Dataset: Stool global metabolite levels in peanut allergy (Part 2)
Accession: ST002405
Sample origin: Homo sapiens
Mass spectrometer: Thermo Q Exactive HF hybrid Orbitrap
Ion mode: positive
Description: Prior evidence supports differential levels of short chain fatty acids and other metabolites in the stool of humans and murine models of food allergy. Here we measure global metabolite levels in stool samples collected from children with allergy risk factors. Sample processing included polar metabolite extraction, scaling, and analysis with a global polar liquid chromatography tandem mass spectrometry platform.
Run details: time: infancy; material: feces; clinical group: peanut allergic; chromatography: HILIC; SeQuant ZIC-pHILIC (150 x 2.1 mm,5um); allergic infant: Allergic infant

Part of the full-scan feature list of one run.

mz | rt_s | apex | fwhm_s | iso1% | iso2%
327.0096 | 177 | 1.0e5 | 20 | - | -
330.2643 | 179 | 3.2e5 | 16 | 18 | -
562.3404 | 179 | 1.8e5 | 12 | 30 | -
307.2158 | 179 | 1.8e5 | 16 | - | -
328.2470 | 179 | 1.7e5 | 12 | 21 | -
286.2386 | 179 | 1.6e5 | 13 | - | -
293.2117 | 179 | 1.4e5 | 18 | 19 | -
548.3239 | 179 | 1.3e5 | 6 | - | -
279.1602 | 179 | 1.2e5 | 11 | - | -
277.2155 | 179 | 1.1e5 | 16 | - | -
330.2286 | 179 | 1.0e5 | 14 | - | -
273.2032 | 179 | 9.5e4 | 16 | - | -
331.2172 | 180 | 4.7e5 | 16 | 22 | -
332.2799 | 180 | 4.2e5 | 14 | 12 | -
267.1229 | 180 | 3.6e5 | 14 | 12 | -
295.2271 | 180 | 3.2e5 | 18 | 14 | -
289.1077 | 180 | 2.0e5 | 16 | - | -
149.0237 | 180 | 1.8e5 | 17 | - | -
258.2061 | 180 | 1.8e5 | 16 | - | -
246.0988 | 180 | 1.8e5 | 16 | - | -
334.2938 | 180 | 1.7e5 | 14 | 20 | -
316.1379 | 180 | 1.7e5 | 9 | - | -
311.1863 | 180 | 1.4e5 | 11 | - | -
329.0063 | 180 | 1.4e5 | 15 | - | -
121.0651 | 180 | 1.1e5 | 20 | - | -
351.1819 | 180 | 9.9e4 | 15 | - | -
495.3661 | 180 | 9.2e4 | 20 | - | -
177.0550 | 181 | 4.8e5 | 11 | - | -
236.1131 | 181 | 4.1e5 | 11 | - | -
207.0656 | 181 | 3.5e5 | 33 | - | -
210.1353 | 181 | 2.7e5 | 11 | - | -
246.0973 | 181 | 2.1e5 | 15 | - | -
295.1911 | 181 | 1.6e5 | 14 | 22 | -
548.3285 | 181 | 1.3e5 | 16 | - | -
313.2004 | 181 | 1.1e5 | 12 | - | -
302.2329 | 181 | 1.1e5 | 14 | - | -
431.3129 | 181 | 1.0e5 | 17 | - | -
495.3712 | 181 | 9.1e4 | 23 | - | -
334.2964 | 183 | 1.3e5 | 17 | 26 | -
551.3421 | 183 | 1.2e5 | 17 | - | -
319.1903 | 184 | 6.5e5 | 11 | 14 | -
256.1698 | 184 | 5.5e5 | 12 | 18 | -
313.2375 | 184 | 4.5e5 | 14 | 14 | -
550.3419 | 184 | 3.7e5 | 15 | 32 | -
317.2694 | 184 | 3.5e5 | 12 | 20 | -
309.1330 | 184 | 3.4e5 | 11 | 17 | -
194.1402 | 184 | 2.7e5 | 9 | - | -
329.1430 | 184 | 2.6e5 | 13 | 14 | -
326.1612 | 184 | 2.4e5 | 12 | - | -
295.1816 | 184 | 2.2e5 | 15 | 30 | -
406.2029 | 184 | 1.7e5 | 20 | 29 | -
246.1486 | 184 | 1.6e5 | 15 | - | -
215.1580 | 184 | 1.6e5 | 14 | - | -
132.1023 | 184 | 1.3e5 | 14 | - | -
337.2023 | 184 | 1.1e5 | 15 | - | -
287.2208 | 184 | 9.3e4 | 11 | - | -
332.2183 | 184 | 8.9e4 | 25 | - | -
592.3209 | 186 | 5.1e5 | 17 | 15 | -
218.0671 | 186 | 3.5e5 | 10 | - | -
309.1342 | 186 | 3.0e5 | 8 | 20 | -
564.3556 | 186 | 2.7e5 | 27 | - | -
329.1405 | 186 | 2.6e5 | 12 | 14 | -
228.1959 | 186 | 2.1e5 | 22 | - | -
326.1587 | 186 | 2.0e5 | 15 | - | -
295.1794 | 186 | 1.9e5 | 19 | - | -
183.0786 | 186 | 1.3e5 | 12 | - | -
239.1281 | 186 | 1.1e5 | 14 | - | -
109.1016 | 186 | 1.1e5 | 24 | - | -
276.1608 | 186 | 9.4e4 | 16 | - | -
337.1992 | 188 | 1.3e5 | 12 | - | -
333.2623 | 188 | 1.2e5 | 15 | - | -
258.1489 | 189 | 3.7e5 | 18 | 19 | -
251.1272 | 189 | 2.1e5 | 13 | - | -
242.1752 | 189 | 1.8e5 | 11 | - | -
266.1397 | 189 | 9.9e4 | 18 | - | -
201.1171 | 189 | 8.9e4 | 13 | - | -
191.1433 | 189 | 8.7e4 | 21 | - | -
202.1229 | 191 | 6.5e5 | 13 | - | -
88.0222 | 191 | 6.3e5 | 13 | - | -
163.1121 | 191 | 5.5e5 | 12 | - | -
291.1746 | 191 | 2.9e5 | 12 | - | -
420.2301 | 191 | 2.7e5 | 16 | 31 | -
130.0325 | 191 | 1.8e5 | 18 | - | -
319.1667 | 191 | 1.7e5 | 13 | - | -
242.1759 | 191 | 1.6e5 | 16 | - | -
252.1239 | 191 | 1.2e5 | 13 | - | -
225.1491 | 191 | 1.1e5 | 20 | - | -
250.1433 | 191 | 1.1e5 | 16 | - | -
163.0757 | 191 | 1.1e5 | 43 | - | -
289.1559 | 191 | 8.7e4 | 13 | - | -
220.0463 | 193 | 3.9e5 | 10 | - | -
291.1719 | 193 | 2.3e5 | 13 | - | -
408.3087 | 193 | 2.1e5 | 15 | 22 | -
344.2558 | 193 | 2.0e5 | 15 | - | -
319.1637 | 193 | 2.0e5 | 12 | - | -
211.0969 | 193 | 1.7e5 | 13 | - | -
247.1724 | 193 | 1.5e5 | 10 | - | -
252.1224 | 193 | 1.4e5 | 13 | - | -
206.0847 | 193 | 1.3e5 | 12 | - | -
239.0309 | 193 | 1.2e5 | 16 | - | -
249.1113 | 193 | 1.1e5 | 19 | - | -
224.1284 | 193 | 1.0e5 | 12 | - | -
165.1276 | 193 | 9.9e4 | 15 | - | -
251.1845 | 193 | 9.0e4 | 15 | - | -
452.3713 | 193 | 8.8e4 | 23 | - | -
234.1346 | 193 | 8.7e4 | 12 | - | -
211.1332 | 194 | 3.6e5 | 13 | - | -
420.2260 | 194 | 2.9e5 | 14 | 29 | -
590.3037 | 194 | 2.8e5 | 21 | - | -
344.2530 | 194 | 2.5e5 | 12 | - | -
167.0706 | 194 | 2.2e5 | 34 | - | -
408.3126 | 194 | 1.7e5 | 18 | 26 | -
196.1448 | 194 | 1.6e5 | 11 | - | -
216.1595 | 194 | 1.5e5 | 16 | - | -
482.3451 | 194 | 1.4e5 | 24 | - | -
227.1642 | 194 | 1.3e5 | 17 | - | -
290.0678 | 194 | 1.3e5 | 12 | - | -
195.1383 | 194 | 1.3e5 | 25 | - | -
181.0861 | 194 | 1.1e5 | 15 | - | -
331.1558 | 194 | 1.0e5 | 10 | - | -
390.1642 | 196 | 4.9e5 | 17 | - | -
220.1446 | 196 | 2.8e5 | 12 | - | -
201.0466 | 196 | 2.4e5 | 17 | - | -
207.1385 | 196 | 2.3e5 | 21 | - | -
348.1825 | 196 | 2.3e5 | 13 | - | -
213.1040 | 196 | 2.0e5 | 13 | - | -
580.3458 | 196 | 1.9e5 | 19 | 31 | -
392.1606 | 196 | 1.5e5 | 19 | - | -
249.1131 | 196 | 1.1e5 | 15 | - | -
608.3831 | 196 | 1.1e5 | 10 | - | -
361.2105 | 196 | 1.1e5 | 10 | - | -
197.0811 | 196 | 1.0e5 | 19 | - | -
333.2651 | 196 | 9.5e4 | 15 | - | -
185.0810 | 196 | 8.9e4 | 14 | - | -
238.1075 | 198 | 5.1e5 | 12 | - | -
175.0757 | 198 | 3.7e5 | 11 | - | -
520.3355 | 198 | 3.6e5 | 17 | 27 | -
348.1854 | 198 | 2.6e5 | 11 | - | -
234.1132 | 198 | 2.5e5 | 12 | - | -
679.2967 | 198 | 2.4e5 | 17 | 37 | -
244.1904 | 198 | 1.7e5 | 14 | - | -
192.1020 | 198 | 1.3e5 | 12 | - | -
107.0497 | 198 | 1.2e5 | 13 | - | -
290.0704 | 198 | 1.2e5 | 11 | - | -
372.2589 | 198 | 1.1e5 | 25 | - | -
378.1544 | 198 | 1.0e5 | 15 | - | -
228.1228 | 198 | 9.4e4 | 19 | - | -
331.1586 | 198 | 9.0e4 | 10 | - | -
333.1313 | 198 | 9.0e4 | 23 | - | -
236.1282 | 199 | 5.2e5 | 14 | - | -
279.1710 | 199 | 4.7e5 | 14 | 14 | -
520.3310 | 199 | 4.7e5 | 14 | 20 | -
303.1712 | 199 | 3.9e5 | 17 | 27 | -
217.1007 | 199 | 3.8e5 | 12 | - | -
422.2919 | 199 | 3.1e5 | 16 | 31 | -
147.0808 | 199 | 2.2e5 | 10 | - | -
580.3521 | 199 | 2.1e5 | 17 | 30 | -
466.3520 | 199 | 1.8e5 | 20 | - | -
410.3246 | 199 | 1.8e5 | 14 | - | -
422.3091 | 199 | 1.8e5 | 15 | - | -
422.3133 | 199 | 1.5e5 | 10 | - | -
172.1468 | 199 | 1.5e5 | 10 | - | -
171.1905 | 199 | 1.4e5 | 10 | - | -
213.2172 | 199 | 1.4e5 | 10 | - | -
516.2987 | 199 | 1.3e5 | 12 | - | -
319.2007 | 199 | 1.2e5 | 10 | - | -
224.0199 | 199 | 1.2e5 | 13 | - | -
328.2312 | 199 | 9.9e4 | 12 | - | -
197.1175 | 199 | 9.1e4 | 17 | - | -
423.2914 | 199 | 9.0e4 | 10 | - | -
303.1695 | 201 | 5.0e5 | 14 | 21 | -
279.1693 | 201 | 4.2e5 | 18 | 16 | -
422.2881 | 201 | 3.9e5 | 16 | 25 | -
244.1914 | 201 | 2.8e5 | 12 | - | -
433.2814 | 201 | 2.6e5 | 12 | 24 | -
477.3078 | 201 | 2.2e5 | 10 | - | -
321.1431 | 201 | 2.2e5 | 10 | - | -
162.0917 | 201 | 2.0e5 | 18 | - | -
679.3010 | 201 | 2.0e5 | 12 | - | -
451.3395 | 201 | 1.7e5 | 17 | - | -
334.1663 | 201 | 1.6e5 | 14 | - | -
324.0820 | 201 | 1.5e5 | 14 | - | -
282.0717 | 201 | 1.4e5 | 16 | - | -
516.3050 | 201 | 1.3e5 | 12 | - | -
435.1654 | 201 | 1.3e5 | 16 | - | -
328.2344 | 201 | 1.2e5 | 10 | - | -
560.3292 | 201 | 1.1e5 | 10 | - | -
172.1334 | 201 | 9.3e4 | 16 | - | -
608.3886 | 201 | 9.3e4 | 12 | - | -
214.1438 | 201 | 9.2e4 | 10 | - | -
335.1590 | 202 | 5.6e5 | 14 | 22 | -
345.1377 | 202 | 3.3e5 | 12 | 24 | 45
274.1445 | 202 | 3.1e5 | 13 | - | -
250.1124 | 202 | 2.6e5 | 14 | - | -
297.1690 | 202 | 2.5e5 | 12 | 59 | -
472.2744 | 202 | 2.3e5 | 14 | - | -
615.3138 | 202 | 2.3e5 | 12 | 34 | -
330.2370 | 202 | 2.3e5 | 12 | - | -
217.1548 | 202 | 2.2e5 | 14 | - | -
321.1460 | 202 | 1.7e5 | 24 | - | -
